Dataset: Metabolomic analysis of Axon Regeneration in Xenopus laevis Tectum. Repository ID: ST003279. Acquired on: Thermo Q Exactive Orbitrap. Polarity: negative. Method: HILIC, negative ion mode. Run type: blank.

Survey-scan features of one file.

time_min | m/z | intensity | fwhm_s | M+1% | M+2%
0.09 | 190.928 | 5.4e4 | 11 | - | -
0.12 | 132.867 | 1.3e6 | 7 | - | -
0.12 | 160.841 | 1.6e5 | 15 | - | -
0.20 | 132.867 | 1.3e6 | 10 | - | -
0.20 | 91.002 | 6.9e5 | 11 | - | -
0.23 | 112.984 | 1.2e6 | 15 | - | -
0.23 | 132.867 | 6.8e5 | 5 | - | -
0.23 | 68.994 | 2.4e4 | 19 | - | -
0.29 | 162.838 | 2.1e5 | 14 | - | -
0.36 | 134.864 | 1.9e6 | 7 | - | -
0.36 | 132.867 | 1.8e6 | 13 | - | -
0.36 | 136.862 | 6.7e5 | 7 | - | -
0.36 | 138.859 | 7.8e4 | 6 | - | -
0.36 | 123.901 | 2.4e4 | 9 | - | -
0.36 | 146.938 | 2.3e4 | 8 | - | -
0.36 | 232.764 | 2.2e4 | 9 | - | -
0.38 | 223.798 | 3.0e5 | 5 | 4 | 46
0.38 | 221.800 | 2.5e5 | 5 | - | -
0.38 | 160.841 | 2.1e5 | 16 | - | -
0.38 | 80.974 | 1.6e5 | 6 | - | -
0.38 | 190.928 | 1.5e5 | 5 | - | -
0.38 | 92.006 | 9.8e4 | 6 | - | -
0.38 | 187.861 | 5.5e4 | 10 | - | -
0.38 | 180.899 | 4.9e4 | 5 | - | -
0.38 | 107.993 | 4.2e4 | 5 | - | -
0.38 | 170.870 | 4.2e4 | 5 | - | -
0.38 | 93.007 | 4.0e4 | 6 | - | -
0.38 | 142.896 | 3.8e4 | 6 | - | -
0.38 | 189.858 | 3.4e4 | 10 | - | -
0.38 | 305.964 | 3.2e4 | 9 | 11 | 90
0.38 | 227.794 | 3.0e4 | 5 | - | -
0.38 | 172.867 | 2.9e4 | 5 | - | -
0.38 | 180.973 | 2.6e4 | 8 | - | -
0.38 | 189.931 | 2.5e4 | 5 | - | -
0.43 | 136.861 | 6.5e4 | 8 | - | -
0.48 | 91.002 | 6.8e5 | 12 | - | -
0.48 | 218.093 | 1.4e5 | 20 | - | -
0.48 | 80.974 | 1.0e5 | 9 | - | -
0.48 | 138.005 | 2.8e4 | 11 | - | -
0.51 | 136.862 | 8.3e4 | 12 | - | -
0.56 | 186.103 | 4.7e4 | 19 | 11 | -
0.56 | 209.068 | 4.1e4 | 26 | - | -
0.56 | 178.880 | 3.1e4 | 20 | - | -
0.56 | 173.084 | 2.4e4 | 25 | 12 | -
0.59 | 132.867 | 2.3e6 | 11 | - | -
0.59 | 112.984 | 1.6e6 | 21 | - | -
0.59 | 136.862 | 7.3e5 | 14 | - | -
0.59 | 162.838 | 3.8e5 | 15 | 2 | 32
0.59 | 155.873 | 3.5e5 | 12 | 1 | 33
0.59 | 235.084 | 1.6e5 | 12 | 10 | -
0.59 | 138.859 | 9.9e4 | 15 | - | -
0.59 | 187.860 | 8.9e4 | 17 | 3 | 62
0.59 | 190.928 | 8.2e4 | 5 | - | -
0.59 | 159.869 | 4.7e4 | 14 | - | -
0.59 | 180.899 | 3.9e4 | 14 | - | -
0.59 | 170.870 | 3.8e4 | 14 | - | -
0.59 | 142.896 | 3.6e4 | 14 | - | -
0.59 | 68.994 | 2.7e4 | 32 | - | -
0.59 | 180.972 | 2.7e4 | 12 | - | -
0.59 | 144.991 | 2.7e4 | 29 | - | -
0.59 | 158.846 | 2.6e4 | 14 | - | -
0.59 | 167.836 | 2.6e4 | 14 | - | -
0.59 | 172.867 | 2.3e4 | 15 | - | -
0.59 | 178.815 | 2.3e4 | 17 | - | -
0.62 | 91.002 | 3.5e6 | 6 | 0 | 1
0.62 | 80.974 | 1.4e5 | 12 | 1 | 36
0.62 | 92.006 | 7.7e4 | 8 | - | -
0.62 | 164.004 | 5.1e4 | 10 | - | -
0.62 | 107.993 | 2.6e4 | 10 | - | -
0.62 | 177.865 | 2.2e4 | 12 | - | -
0.66 | 91.002 | 2.1e6 | 7 | 0 | 1
0.66 | 134.864 | 2.0e6 | 12 | - | -
0.66 | 223.798 | 4.4e5 | 19 | 3 | 45
0.66 | 286.081 | 3.4e5 | 19 | - | -
0.66 | 221.800 | 3.4e5 | 19 | 1 | -
0.66 | 218.093 | 2.4e5 | 12 | 11 | -
0.66 | 212.979 | 2.0e5 | 23 | - | -
0.66 | 80.974 | 1.1e5 | 14 | 2 | 46
0.66 | 139.001 | 1.1e5 | 26 | - | -
0.66 | 305.964 | 5.5e4 | 12 | 11 | 85
0.66 | 227.794 | 4.7e4 | 19 | 4 | -
0.66 | 123.901 | 3.8e4 | 17 | - | -
0.66 | 381.160 | 3.2e4 | 12 | 17 | 32
0.66 | 391.189 | 2.6e4 | 14 | 21 | -
0.66 | 138.005 | 2.5e4 | 14 | - | -
0.70 | 193.815 | 2.9e4 | 12 | - | -
0.76 | 112.984 | 9.3e5 | 13 | - | -
0.79 | 164.004 | 3.9e4 | 10 | - | -
0.82 | 80.974 | 7.5e4 | 6 | - | -
0.91 | 91.002 | 3.9e6 | 7 | 2 | 1
0.91 | 134.865 | 8.3e5 | 7 | - | -
0.91 | 221.800 | 1.4e5 | 5 | - | -
0.91 | 190.928 | 1.2e5 | 5 | - | -
0.91 | 82.971 | 4.3e4 | 13 | - | -
0.91 | 180.899 | 4.1e4 | 5 | - | -
0.91 | 107.993 | 3.9e4 | 7 | - | -
0.91 | 170.870 | 3.8e4 | 5 | - | -
0.91 | 180.972 | 3.3e4 | 5 | - | -
0.91 | 162.982 | 2.5e4 | 21 | - | -
0.91 | 128.959 | 2.4e4 | 5 | - | -
0.91 | 172.867 | 2.3e4 | 5 | - | -
0.95 | 197.807 | 2.1e6 | 17 | 2 | 46
0.95 | 195.810 | 1.7e6 | 7 | 2 | 1
0.95 | 132.867 | 1.3e6 | 7 | - | -
0.95 | 134.864 | 1.2e6 | 7 | - | -
0.95 | 91.002 | 1.1e6 | 11 | 8 | 3
0.95 | 160.841 | 5.7e5 | 9 | 2 | 95
0.95 | 136.862 | 2.8e5 | 7 | - | -
0.95 | 201.802 | 2.0e5 | 17 | - | -
0.95 | 164.835 | 1.7e5 | 7 | 3 | 11
0.95 | 339.233 | 1.6e5 | 7 | 25 | 3
0.95 | 187.860 | 9.8e4 | 7 | - | -
0.95 | 193.815 | 9.7e4 | 17 | - | -
0.95 | 189.858 | 5.9e4 | 5 | - | -
0.95 | 138.859 | 5.4e4 | 7 | - | -
0.95 | 164.004 | 4.9e4 | 7 | - | -
0.95 | 205.839 | 4.7e4 | 17 | - | -
0.95 | 207.836 | 4.7e4 | 7 | - | -
0.95 | 148.007 | 3.6e4 | 7 | 5 | 5
0.95 | 158.846 | 3.5e4 | 7 | - | -
0.95 | 257.819 | 2.2e4 | 7 | - | -
1.04 | 91.002 | 1.4e6 | 12 | 3 | 1
1.04 | 132.867 | 7.8e5 | 11 | - | -
1.04 | 189.857 | 3.4e4 | 8 | - | -
1.04 | 164.004 | 3.3e4 | 6 | - | -
1.08 | 160.841 | 3.4e5 | 10 | - | -
1.08 | 162.838 | 3.3e5 | 10 | - | -
1.08 | 221.800 | 1.6e5 | 10 | - | -
1.08 | 80.974 | 1.4e5 | 17 | - | -
1.08 | 82.971 | 5.0e4 | 8 | - | -
1.08 | 190.928 | 3.5e4 | 8 | - | -
1.11 | 132.867 | 8.7e5 | 8 | - | -
1.11 | 136.861 | 6.6e4 | 10 | - | -
1.11 | 189.858 | 4.1e4 | 10 | - | -
1.11 | 191.000 | 3.7e4 | 17 | - | -
1.11 | 196.811 | 2.4e4 | 6 | 8 | -
1.14 | 91.002 | 4.8e5 | 9 | 9 | 3
1.23 | 91.002 | 1.7e6 | 15 | 2 | 1
1.23 | 107.993 | 2.7e4 | 19 | - | -
1.26 | 134.864 | 1.1e6 | 10 | - | -
1.26 | 190.928 | 4.0e4 | 9 | - | -
1.30 | 197.807 | 2.1e6 | 9 | 2 | 45
1.30 | 195.811 | 1.7e6 | 9 | 2 | -
1.30 | 132.867 | 1.2e6 | 9 | - | -
1.30 | 91.002 | 8.6e5 | 15 | 5 | 2
1.30 | 160.841 | 5.2e5 | 7 | 3 | -
1.30 | 201.802 | 2.1e5 | 9 | 2 | 7
1.30 | 164.835 | 1.7e5 | 7 | - | -
1.30 | 187.861 | 1.6e5 | 7 | 3 | 64
1.30 | 139.001 | 1.4e5 | 9 | 3 | -
1.30 | 339.233 | 1.3e5 | 7 | - | -
1.30 | 158.990 | 1.2e5 | 18 | - | -
1.30 | 193.815 | 9.9e4 | 7 | - | -
1.30 | 164.004 | 7.1e4 | 9 | 4 | 13
1.30 | 205.839 | 5.5e4 | 9 | - | -
1.30 | 207.836 | 5.3e4 | 9 | - | -
1.30 | 138.859 | 5.0e4 | 7 | - | -
1.30 | 82.971 | 4.5e4 | 15 | - | -
1.30 | 158.846 | 3.5e4 | 7 | - | -
1.30 | 381.161 | 3.0e4 | 9 | - | -
1.30 | 512.329 | 2.7e4 | 7 | 31 | -
1.30 | 180.899 | 2.6e4 | 9 | - | -
1.30 | 255.822 | 2.5e4 | 7 | - | -
1.30 | 257.819 | 2.4e4 | 9 | - | -
1.30 | 173.084 | 2.4e4 | 9 | - | -
1.30 | 170.870 | 2.4e4 | 9 | - | -
1.30 | 135.970 | 2.3e4 | 9 | - | -
1.30 | 68.994 | 2.2e4 | 11 | - | -
1.35 | 178.977 | 4.1e4 | 25 | - | -
1.41 | 134.865 | 8.7e4 | 5 | - | -
1.41 | 68.994 | 2.7e4 | 10 | - | -
1.44 | 82.971 | 4.4e4 | 9 | - | -
1.47 | 91.002 | 2.6e6 | 5 | 0 | 1
1.56 | 91.002 | 1.7e6 | 9 | 4 | -
1.56 | 189.858 | 4.6e4 | 13 | 6 | -
1.59 | 165.000 | 2.9e5 | 23 | - | -
1.59 | 139.001 | 1.5e5 | 12 | - | -
1.59 | 80.974 | 1.2e5 | 16 | - | -
1.59 | 193.815 | 6.6e4 | 11 | - | -
1.59 | 191.000 | 4.5e4 | 23 | 5 | -
1.59 | 105.959 | 4.4e4 | 11 | - | -
1.59 | 157.870 | 4.2e4 | 23 | - | -
1.59 | 138.005 | 3.8e4 | 11 | - | -
1.59 | 512.329 | 2.7e4 | 23 | - | -
1.63 | 172.087 | 2.9e6 | 14 | - | -
1.63 | 91.002 | 2.5e6 | 11 | 2 | -
1.63 | 134.864 | 1.9e6 | 14 | - | -
1.63 | 132.867 | 1.9e6 | 14 | - | -
1.63 | 112.984 | 1.6e6 | 28 | - | -
1.63 | 195.810 | 1.1e6 | 11 | - | -
1.63 | 160.841 | 4.4e5 | 16 | - | -
1.63 | 162.838 | 4.1e5 | 7 | - | -
1.63 | 187.861 | 1.5e5 | 19 | - | -
1.63 | 164.835 | 1.3e5 | 17 | - | -
1.63 | 189.858 | 9.7e4 | 10 | 3 | -
1.63 | 138.859 | 8.0e4 | 16 | - | -
1.63 | 164.004 | 7.3e4 | 25 | 4 | -
1.63 | 381.161 | 5.2e4 | 11 | 23 | -
1.63 | 82.971 | 4.9e4 | 21 | - | -
1.63 | 305.964 | 4.5e4 | 22 | 12 | -
1.63 | 159.869 | 3.7e4 | 23 | - | -
1.63 | 340.237 | 2.7e4 | 25 | - | -
1.63 | 135.970 | 2.3e4 | 19 | - | -
1.63 | 68.994 | 2.3e4 | 11 | - | -
1.68 | 134.866 | 3.4e4 | 8 | - | -
1.71 | 134.864 | 2.3e6 | 5 | - | -
1.71 | 136.862 | 8.4e5 | 11 | - | -
1.71 | 190.928 | 1.3e5 | 8 | 2 | 3
1.71 | 180.899 | 4.7e4 | 10 | - | -
1.71 | 170.870 | 3.9e4 | 13 | - | -
1.71 | 146.938 | 2.8e4 | 8 | - | -
1.71 | 172.867 | 2.6e4 | 13 | - | -
1.71 | 180.973 | 2.6e4 | 14 | - | -
1.71 | 178.815 | 2.2e4 | 19 | - | -
1.73 | 136.862 | 6.9e5 | 8 | - | -
1.73 | 223.798 | 4.0e5 | 8 | - | -
1.73 | 221.800 | 2.6e5 | 19 | - | -
1.73 | 225.796 | 1.8e5 | 10 | - | -
1.73 | 339.233 | 9.8e4 | 25 | - | -
1.73 | 138.859 | 9.3e4 | 13 | - | -
1.73 | 307.961 | 4.0e4 | 20 | - | -
1.73 | 227.794 | 3.8e4 | 13 | - | -
1.73 | 123.901 | 3.5e4 | 15 | - | -
1.73 | 173.085 | 2.8e4 | 19 | - | -
1.81 | 155.873 | 2.6e5 | 23 | - | -
1.81 | 105.959 | 3.5e4 | 10 | - | -
1.81 | 391.190 | 3.4e4 | 11 | 26 | -
1.81 | 168.989 | 3.3e4 | 13 | - | -
1.81 | 178.880 | 2.4e4 | 9 | - | -
1.85 | 112.984 | 1.8e6 | 14 | - | -
1.85 | 197.807 | 1.7e6 | 9 | 2 | 46
1.85 | 195.810 | 1.3e6 | 9 | 2 | -
1.85 | 91.002 | 9.9e5 | 9 | - | -
1.85 | 201.802 | 1.6e5 | 9 | 2 | 7
1.85 | 157.872 | 9.5e4 | 23 | - | -
1.85 | 193.815 | 7.7e4 | 9 | - | -
1.85 | 219.097 | 4.6e4 | 25 | 5 | -
1.85 | 386.075 | 4.0e4 | 23 | - | -
1.85 | 138.005 | 3.9e4 | 13 | - | -
1.85 | 144.991 | 3.2e4 | 41 | - | -
1.85 | 345.184 | 2.3e4 | 23 | - | -
1.89 | 178.977 | 6.3e4 | 25 | - | -
1.89 | 134.863 | 5.8e4 | 11 | - | -
1.89 | 82.971 | 4.5e4 | 22 | - | -
1.95 | 134.864 | 2.0e6 | 7 | - | -
1.95 | 132.867 | 1.9e6 | 13 | - | -
1.95 | 91.002 | 7.8e5 | 7 | - | -
1.95 | 190.928 | 1.6e5 | 5 | - | -
1.95 | 80.974 | 8.7e4 | 7 | - | -
1.95 | 180.899 | 6.0e4 | 5 | - | -
1.95 | 170.870 | 4.9e4 | 5 | - | -
1.95 | 146.938 | 4.0e4 | 5 | - | -
1.95 | 172.867 | 3.4e4 | 5 | - | -
1.95 | 180.973 | 3.4e4 | 7 | - | -
1.95 | 128.959 | 2.6e4 | 7 | - | -
1.97 | 138.859 | 8.0e4 | 7 | - | -
2.00 | 155.873 | 2.2e5 | 9 | - | -
2.00 | 136.861 | 7.8e4 | 30 | - | -
2.00 | 421.227 | 5.8e4 | 31 | - | -
2.00 | 68.994 | 2.9e4 | 20 | - | -
2.07 | 138.005 | 3.2e4 | 13 | - | -
2.07 | 178.880 | 2.8e4 | 9 | - | -
2.12 | 91.002 | 1.8e6 | 26 | - | -
2.12 | 165.000 | 2.3e5 | 28 | 3 | 2
2.12 | 212.979 | 1.9e5 | 31 | - | -
2.12 | 158.990 | 1.8e5 | 76 | - | -
2.12 | 139.001 | 1.2e5 | 28 | 2 | -
2.12 | 162.982 | 6.6e4 | 55 | - | -
2.12 | 164.004 | 5.7e4 | 14 | - | -
2.12 | 113.988 | 4.8e4 | 55 | - | -
2.12 | 157.870 | 4.7e4 | 28 | 3 | -
2.12 | 386.075 | 4.0e4 | 28 | - | -
2.12 | 105.959 | 3.9e4 | 19 | - | -
2.12 | 144.991 | 3.7e4 | 16 | - | -
2.12 | 191.000 | 3.6e4 | 24 | - | -
2.12 | 168.989 | 3.6e4 | 28 | - | -
2.12 | 198.808 | 3.3e4 | 22 | 5 | 51
2.12 | 194.988 | 2.9e4 | 29 | - | -
2.12 | 172.083 | 2.2e4 | 25 | - | -
2.18 | 80.974 | 1.4e5 | 31 | - | -
2.18 | 82.971 | 5.3e4 | 18 | - | -
2.21 | 134.864 | 2.6e6 | 11 | - | -
2.21 | 197.807 | 1.8e6 | 26 | - | -
2.21 | 195.810 | 1.4e6 | 26 | 2 | -
2.21 | 199.805 | 8.0e5 | 26 | 2 | 22
2.21 | 160.841 | 5.8e5 | 14 | 3 | 99
2.21 | 138.859 | 1.1e5 | 16 | - | -
2.21 | 193.815 | 8.1e4 | 28 | - | -
2.21 | 164.004 | 5.6e4 | 14 | - | -
2.21 | 205.839 | 4.0e4 | 31 | - | -
2.21 | 207.836 | 3.9e4 | 31 | - | -
2.21 | 138.005 | 3.0e4 | 11 | - | -
2.21 | 194.988 | 2.6e4 | 31 | 5 | -
2.21 | 178.880 | 2.5e4 | 11 | - | -
2.26 | 172.087 | 5.2e6 | 22 | 10 | -
2.26 | 132.867 | 2.5e6 | 20 | - | -
2.26 | 134.864 | 1.9e6 | 12 | - | -
2.26 | 136.862 | 8.1e5 | 13 | - | -
2.26 | 208.064 | 7.4e5 | 28 | 11 | 32
2.26 | 286.081 | 6.7e5 | 24 | 13 | 1
2.26 | 218.093 | 5.1e5 | 28 | 12 | 1
2.26 | 223.798 | 3.8e5 | 24 | 6 | 46
2.26 | 155.873 | 3.5e5 | 20 | 1 | 33
2.26 | 221.800 | 3.0e5 | 26 | 1 | -
2.26 | 235.084 | 2.3e5 | 28 | 9 | -
2.26 | 164.835 | 1.7e5 | 20 | 2 | 12
2.26 | 187.861 | 1.4e5 | 18 | - | -
2.26 | 214.135 | 1.1e5 | 24 | 15 | -
2.26 | 186.103 | 1.1e5 | 20 | 12 | -
2.26 | 200.119 | 8.7e4 | 22 | 13 | -
2.26 | 189.858 | 8.5e4 | 13 | - | -
2.26 | 190.928 | 8.1e4 | 9 | - | -
2.26 | 339.233 | 6.4e4 | 26 | 25 | 4
2.26 | 82.953 | 5.7e4 | 20 | - | -
2.26 | 123.901 | 5.6e4 | 22 | - | -
2.26 | 381.161 | 5.6e4 | 28 | 23 | 30
2.26 | 173.084 | 5.4e4 | 11 | 8 | -
2.26 | 305.964 | 4.8e4 | 20 | 9 | 87
2.26 | 391.189 | 4.7e4 | 28 | - | -
2.26 | 159.869 | 4.5e4 | 24 | - | -
2.26 | 258.047 | 4.2e4 | 17 | - | -
2.26 | 345.184 | 4.0e4 | 22 | - | -
2.26 | 148.007 | 4.0e4 | 22 | - | -
2.26 | 180.899 | 4.0e4 | 13 | - | -
2.26 | 227.794 | 3.8e4 | 26 | 10 | 16
2.26 | 158.846 | 3.8e4 | 22 | - | -
2.26 | 170.870 | 3.2e4 | 13 | - | -
2.26 | 142.896 | 3.1e4 | 18 | - | -
2.26 | 135.970 | 2.7e4 | 24 | - | -
2.26 | 180.973 | 2.7e4 | 13 | - | -
2.26 | 128.959 | 2.5e4 | 13 | - | -
2.26 | 125.899 | 2.4e4 | 24 | - | -
2.26 | 178.815 | 2.3e4 | 20 | - | -
2.30 | 134.864 | 2.5e6 | 9 | - | -
2.30 | 160.841 | 5.3e5 | 11 | - | -
2.30 | 256.050 | 1.4e5 | 17 | - | -
2.37 | 162.838 | 2.4e5 | 6 | - | -
2.37 | 164.835 | 7.5e4 | 6 | - | -
2.37 | 190.928 | 3.7e4 | 8 | - | -
2.41 | 91.002 | 1.1e6 | 11 | - | -
2.47 | 178.977 | 6.9e4 | 21 | - | -
2.50 | 82.953 | 6.2e4 | 5 | - | -
2.50 | 82.971 | 5.2e4 | 13 | - | -
2.52 | 136.861 | 5.7e4 | 12 | - | -
2.55 | 162.838 | 2.4e5 | 5 | - | -
2.58 | 134.864 | 1.1e6 | 6 | - | -
2.58 | 165.000 | 1.2e5 | 14 | 3 | -
2.58 | 139.001 | 6.6e4 | 12 | - | -
2.58 | 105.959 | 2.3e4 | 13 | - | -
2.63 | 221.800 | 2.9e5 | 12 | - | -
2.66 | 132.867 | 2.7e6 | 16 | - | -
2.66 | 136.862 | 7.4e5 | 13 | - | -
2.66 | 160.841 | 5.5e5 | 13 | - | -
2.66 | 223.798 | 3.9e5 | 13 | 7 | 46
2.66 | 187.861 | 1.6e5 | 11 | - | -
2.66 | 138.859 | 1.1e5 | 11 | - | -
2.66 | 190.928 | 1.1e5 | 11 | 4 | -
2.66 | 189.858 | 9.9e4 | 13 | - | -
2.66 | 123.901 | 8.1e4 | 13 | - | -
2.66 | 173.084 | 6.8e4 | 14 | - | -
2.66 | 339.233 | 6.4e4 | 11 | - | -
2.66 | 180.899 | 4.6e4 | 13 | - | -
2.66 | 227.794 | 4.1e4 | 14 | - | -
2.66 | 172.083 | 3.5e4 | 11 | - | -
2.66 | 146.938 | 2.7e4 | 9 | - | -
2.66 | 172.867 | 2.5e4 | 11 | - | -
2.66 | 125.898 | 2.4e4 | 13 | - | -
2.73 | 112.984 | 1.3e6 | 11 | - | -
2.73 | 68.994 | 3.7e4 | 22 | - | -
2.76 | 91.002 | 1.3e6 | 9 | - | -
2.76 | 164.835 | 1.7e5 | 17 | - | -
2.76 | 180.972 | 4.6e4 | 8 | - | -
2.76 | 128.959 | 4.3e4 | 28 | - | -
2.76 | 248.961 | 2.8e4 | 8 | - | -
2.76 | 156.056 | 2.8e4 | 19 | - | -
2.76 | 172.091 | 2.6e4 | 17 | - | -
2.80 | 91.002 | 2.0e6 | 8 | - | -
2.80 | 82.953 | 2.1e5 | 8 | - | -
2.80 | 80.974 | 1.6e5 | 42 | - | -
2.80 | 82.971 | 5.8e4 | 22 | - | -
2.80 | 107.993 | 2.4e4 | 49 | - | -
2.87 | 172.087 | 8.1e6 | 26 | 11 | 1
2.87 | 112.984 | 2.5e6 | 24 | 2 | 1
2.87 | 195.811 | 2.5e6 | 36 | - | -
2.87 | 91.002 | 2.3e6 | 9 | - | -
2.87 | 134.864 | 2.1e6 | 7 | - | -
2.87 | 208.064 | 9.1e5 | 36 | 11 | 33
2.87 | 286.081 | 8.9e5 | 36 | 12 | 1
2.87 | 218.093 | 6.5e5 | 36 | 11 | -
2.87 | 256.050 | 6.0e5 | 36 | 10 | -
2.87 | 160.841 | 5.8e5 | 21 | - | -
2.87 | 155.873 | 3.7e5 | 36 | - | -
2.87 | 214.135 | 1.9e5 | 24 | 14 | -
2.87 | 186.103 | 1.8e5 | 13 | 13 | -
2.87 | 200.119 | 1.4e5 | 26 | 12 | -
2.87 | 157.872 | 1.2e5 | 36 | - | -
2.87 | 173.085 | 8.1e4 | 26 | 10 | -
2.87 | 381.161 | 6.8e4 | 36 | 21 | 33
2.87 | 139.001 | 5.8e4 | 33 | - | -
2.87 | 345.184 | 5.5e4 | 20 | 23 | -
